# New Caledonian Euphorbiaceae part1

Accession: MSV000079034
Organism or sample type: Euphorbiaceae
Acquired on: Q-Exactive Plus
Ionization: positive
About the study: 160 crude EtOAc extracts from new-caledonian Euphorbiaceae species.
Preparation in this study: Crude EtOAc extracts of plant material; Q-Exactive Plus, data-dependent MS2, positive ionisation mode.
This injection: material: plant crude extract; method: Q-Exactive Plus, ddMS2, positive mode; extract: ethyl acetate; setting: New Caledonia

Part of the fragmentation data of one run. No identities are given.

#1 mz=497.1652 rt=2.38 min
<pre>
81.0338 ... 31
85.0291 ... 21
111.0441 ... 20
114.0915 ... 151
139.0389 ... 230
140.0462 ... 22
153.0182 ... 23
154.0624 ... 812
155.0658 ... 102
167.0703 ... 30
181.0495 ... 999
182.0527 ... 51
217.0870 ... 30
228.1594 ... 22
245.0807 ... 55
497.1627 ... 20
</pre>

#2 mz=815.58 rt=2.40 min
<pre>
64.0229 ... 32
64.0267 ... 40
358.0939 ... 5
448.0830 ... 5
602.4005 ... 6
815.5812 ... 999
</pre>

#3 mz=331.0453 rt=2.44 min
<pre>
63.9737 ... 32
114.0915 ... 34
271.0236 ... 146
283.9951 ... 20
299.0186 ... 999
300.0223 ... 107
300.9964 ... 24
316.0212 ... 499
317.0242 ... 44
331.0447 ... 526
</pre>

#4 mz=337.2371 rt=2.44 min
<pre>
81.0703 ... 307
83.0496 ... 729
93.0703 ... 197
95.0859 ... 295
99.0808 ... 340
105.0701 ... 266
107.0858 ... 341
109.1015 ... 200
119.0857 ... 340
121.0649 ... 186
121.1013 ... 303
123.0806 ... 117
133.1012 ... 407
135.0804 ... 841
135.1168 ... 163
143.0853 ... 127
145.1012 ... 274
147.0803 ... 205
147.1167 ... 223
149.0961 ... 245
149.1325 ... 126
157.1013 ... 145
159.1167 ... 301
161.0959 ... 216
161.1325 ... 428
163.1118 ... 182
173.1326 ... 164
175.1480 ... 549
177.1272 ... 258
185.1324 ... 376
191.1427 ... 317
193.1589 ... 111
203.1429 ... 690
221.1535 ... 999
239.1637 ... 557
337.2374 ... 240
</pre>

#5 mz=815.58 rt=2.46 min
<pre>
64.0211 ... 17
64.0250 ... 60
64.0277 ... 10
709.6254 ... 6
756.5007 ... 6
815.5806 ... 999
</pre>

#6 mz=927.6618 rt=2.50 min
<pre>
927.6616 ... 999
</pre>

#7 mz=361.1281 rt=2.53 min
<pre>
91.0546 ... 75
119.0494 ... 80
137.0597 ... 999
138.0632 ... 43
165.0547 ... 139
</pre>

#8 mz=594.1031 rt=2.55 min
<pre>
114.0915 ... 88
137.0596 ... 273
165.0545 ... 284
167.9865 ... 76
207.9816 ... 29
208.9898 ... 132
209.9969 ... 101
221.9971 ... 26
223.9753 ... 51
225.9924 ... 72
226.9994 ... 59
228.1598 ... 23
240.0078 ... 120
249.9921 ... 999
250.9976 ... 175
261.9921 ... 154
263.9715 ... 317
264.9748 ... 24
280.0009 ... 27
292.0048 ... 43
297.0196 ... 61
311.0352 ... 24
313.0146 ... 41
338.0080 ... 119
339.0296 ... 73
340.0036 ... 53
341.0100 ... 251
342.0179 ... 75
356.0341 ... 26
358.0110 ... 46
360.0278 ... 47
372.0289 ... 67
382.0129 ... 71
400.0239 ... 25
415.0451 ... 121
432.0468 ... 92
</pre>

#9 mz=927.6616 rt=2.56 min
<pre>
927.6614 ... 999
</pre>

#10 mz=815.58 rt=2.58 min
<pre>
814.5764 ... 959
815.5795 ... 999
</pre>

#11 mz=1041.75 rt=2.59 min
<pre>
1040.7456 ... 834
1041.7479 ... 999
</pre>

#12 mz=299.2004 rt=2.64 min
<pre>
81.0703 ... 126
93.0702 ... 113
95.0858 ... 184
105.0700 ... 279
107.0857 ... 224
109.1013 ... 189
119.0854 ... 142
121.0648 ... 119
121.1011 ... 131
131.0851 ... 98
133.0646 ... 71
133.1013 ... 93
135.0803 ... 442
145.1010 ... 105
147.0800 ... 70
147.1165 ... 84
149.0960 ... 161
157.1012 ... 92
159.1167 ... 115
169.1009 ... 101
175.1114 ... 93
183.1167 ... 102
187.1114 ... 92
197.1322 ... 109
201.1278 ... 99
211.1477 ... 85
225.1632 ... 85
239.1418 ... 107
239.1783 ... 82
241.1589 ... 83
243.1738 ... 74
253.1591 ... 116
253.1952 ... 168
271.2054 ... 75
281.1893 ... 226
299.2000 ... 999
</pre>

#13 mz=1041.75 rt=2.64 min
<pre>
1040.7446 ... 833
1041.7472 ... 999
</pre>

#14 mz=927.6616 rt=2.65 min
<pre>
927.6607 ... 999
</pre>

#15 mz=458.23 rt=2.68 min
<pre>
69.0704 ... 24
96.0811 ... 37
113.1074 ... 20
114.0914 ... 379
115.0949 ... 28
209.1645 ... 49
227.1753 ... 22
228.1589 ... 51
264.1678 ... 29
383.1926 ... 23
408.1888 ... 96
426.1994 ... 999
427.2025 ... 183
</pre>

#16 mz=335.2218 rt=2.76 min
<pre>
81.0703 ... 819
83.0860 ... 514
93.0701 ... 509
95.0859 ... 889
105.0700 ... 570
107.0858 ... 572
109.1010 ... 533
114.0916 ... 732
121.1014 ... 571
131.0854 ... 592
133.1012 ... 541
143.0853 ... 621
145.1009 ... 999
147.1165 ... 747
149.0958 ... 637
157.1007 ... 626
159.1164 ... 692
169.1009 ... 428
171.1162 ... 608
173.1322 ... 448
183.1167 ... 996
185.1324 ... 581
189.1270 ... 661
197.1325 ... 600
199.1475 ... 444
225.1634 ... 395
239.1794 ... 597
241.1581 ... 417
257.1894 ... 605
259.1688 ... 442
269.1896 ... 529
275.1994 ... 434
281.1900 ... 567
287.2007 ... 509
299.2003 ... 780
317.2120 ... 654
</pre>

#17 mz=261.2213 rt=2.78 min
<pre>
55.0549 ... 221
64.0085 ... 262
64.0123 ... 203
67.0547 ... 141
81.0702 ... 813
83.0859 ... 279
93.0701 ... 219
95.0858 ... 804
97.1014 ... 836
105.0699 ... 403
107.0858 ... 389
109.1012 ... 478
119.0854 ... 397
120.0808 ... 274
121.1010 ... 531
123.1165 ... 294
131.0854 ... 129
133.1010 ... 412
135.1166 ... 619
145.1011 ... 209
147.1165 ... 909
149.1320 ... 653
151.1113 ... 166
159.1163 ... 281
161.1320 ... 825
163.1478 ... 220
165.1270 ... 302
173.1320 ... 365
175.1479 ... 196
179.1426 ... 617
187.1476 ... 461
201.1635 ... 234
203.1794 ... 272
215.1791 ... 194
243.2102 ... 999
261.2204 ... 723
</pre>

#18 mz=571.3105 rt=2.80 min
<pre>
114.0915 ... 35
377.2518 ... 33
378.2361 ... 26
389.2520 ... 40
496.2775 ... 51
521.2731 ... 378
522.2750 ... 80
539.2834 ... 999
540.2867 ... 204
</pre>

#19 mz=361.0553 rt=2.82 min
<pre>
114.0912 ... 77
255.0273 ... 34
283.0237 ... 55
300.0251 ... 118
301.0332 ... 90
311.0185 ... 46
328.0208 ... 440
329.0284 ... 686
330.0325 ... 73
331.0079 ... 135
346.0313 ... 999
347.0346 ... 111
361.0549 ... 753
</pre>

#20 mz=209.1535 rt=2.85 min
<pre>
69.0340 ... 83
69.0702 ... 35
79.0543 ... 21
81.0339 ... 93
81.0702 ... 47
83.0495 ... 25
93.0703 ... 57
95.0492 ... 72
95.0856 ... 77
105.0701 ... 22
107.0857 ... 91
109.0649 ... 100
109.1012 ... 23
119.0853 ... 24
121.0649 ... 38
121.1011 ... 125
123.0805 ... 92
123.1168 ... 75
133.1010 ... 22
135.0798 ... 21
137.1318 ... 27
147.1166 ... 29
149.0590 ... 42
149.0958 ... 91
149.1324 ... 82
151.1113 ... 65
165.1271 ... 999
166.1308 ... 89
185.9278 ... 70
186.9280 ... 29
191.1422 ... 28
203.9379 ... 184
209.1528 ... 176
</pre>

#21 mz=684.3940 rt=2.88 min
<pre>
114.0915 ... 31
490.3354 ... 26
502.3363 ... 22
521.2738 ... 23
539.2847 ... 43
608.3779 ... 21
609.3643 ... 49
634.3566 ... 360
635.3591 ... 77
652.3674 ... 999
653.3711 ... 220
</pre>

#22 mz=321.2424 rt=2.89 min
<pre>
69.0703 ... 224
81.0703 ... 581
83.0857 ... 206
93.0702 ... 468
95.0858 ... 999
105.0699 ... 268
107.0855 ... 739
109.1013 ... 681
114.0914 ... 262
119.0854 ... 443
121.1011 ... 613
123.1168 ... 370
133.1009 ... 515
135.0804 ... 410
135.1168 ... 463
137.0960 ... 271
145.1007 ... 493
147.1166 ... 463
149.1323 ... 424
151.1120 ... 200
159.1165 ... 360
161.1321 ... 325
171.1163 ... 215
173.1321 ... 370
177.1272 ... 351
185.1319 ... 273
187.1477 ... 205
199.1484 ... 294
211.1479 ... 218
223.1321 ... 288
229.1944 ... 233
239.1786 ... 325
257.1891 ... 358
267.2104 ... 255
285.2199 ... 405
303.1952 ... 218
</pre>

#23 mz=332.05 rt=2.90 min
<pre>
114.0914 ... 167
253.0128 ... 33
271.0233 ... 173
272.0268 ... 52
283.9946 ... 21
299.0182 ... 999
300.0218 ... 391
300.9963 ... 26
301.0252 ... 39
316.0208 ... 537
317.0241 ... 208
318.0263 ... 23
332.0476 ... 219
</pre>

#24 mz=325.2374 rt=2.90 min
<pre>
81.0703 ... 785
85.0652 ... 207
93.0702 ... 271
95.0858 ... 467
99.0808 ... 79
105.0702 ... 277
107.0858 ... 417
109.0650 ... 158
109.1014 ... 256
114.0914 ... 69
119.0855 ... 503
121.1013 ... 484
123.1167 ... 137
131.0856 ... 160
133.1012 ... 395
135.1167 ... 485
137.0959 ... 172
143.0856 ... 69
145.1010 ... 298
147.1166 ... 999
149.1329 ... 77
159.1167 ... 318
161.1324 ... 156
163.0390 ... 249
163.1120 ... 79
165.1274 ... 169
171.1169 ... 214
185.1330 ... 127
187.1478 ... 77
197.1325 ... 142
213.1634 ... 203
227.1792 ... 137
229.1950 ... 267
241.1951 ... 157
253.1953 ... 219
271.2051 ... 266
</pre>

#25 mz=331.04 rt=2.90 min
<pre>
253.0127 ... 21
271.0233 ... 141
299.0182 ... 999
300.0222 ... 120
315.0132 ... 74
316.0208 ... 513
317.0242 ... 54
331.0443 ... 592
</pre>

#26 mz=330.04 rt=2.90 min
<pre>
271.0233 ... 141
299.0182 ... 999
300.0257 ... 23
315.0130 ... 197
316.0207 ... 507
330.0365 ... 143
</pre>

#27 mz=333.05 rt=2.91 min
<pre>
114.0915 ... 20
254.0160 ... 24
271.0233 ... 32
272.0269 ... 163
273.0287 ... 33
299.0182 ... 103
300.0218 ... 999
301.0241 ... 318
302.0284 ... 24
316.0208 ... 37
317.0244 ... 536
318.0263 ... 169
333.0499 ... 196
</pre>

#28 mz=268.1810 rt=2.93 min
<pre>
74.0970 ... 999
75.1002 ... 22
175.1230 ... 126
195.0917 ... 453
196.0953 ... 41
268.1807 ... 157
</pre>

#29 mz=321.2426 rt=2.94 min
<pre>
81.0703 ... 785
83.0856 ... 196
91.0546 ... 195
93.0702 ... 674
95.0858 ... 999
105.0703 ... 408
107.0858 ... 897
109.1013 ... 907
114.0912 ... 270
119.0854 ... 662
121.1012 ... 658
123.1165 ... 329
125.0960 ... 208
131.0854 ... 307
133.1011 ... 572
135.1166 ... 406
137.0594 ... 335
143.0853 ... 258
145.1013 ... 539
147.1169 ... 487
149.1322 ... 293
151.0386 ... 209
159.1166 ... 437
161.1320 ... 466
163.1480 ... 198
171.1167 ... 244
173.1322 ... 468
177.1273 ... 210
185.1319 ... 298
187.1479 ... 265
191.1427 ... 322
199.1475 ... 233
211.1472 ... 195
267.2107 ... 304
285.2202 ... 296
303.2320 ... 255
</pre>

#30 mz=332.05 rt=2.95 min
<pre>
253.0128 ... 30
271.0235 ... 173
272.0272 ... 48
283.9952 ... 21
299.0185 ... 999
300.0221 ... 370
300.9968 ... 26
301.0254 ... 35
316.0211 ... 533
317.0244 ... 178
318.0267 ... 20
332.0479 ... 221
</pre>
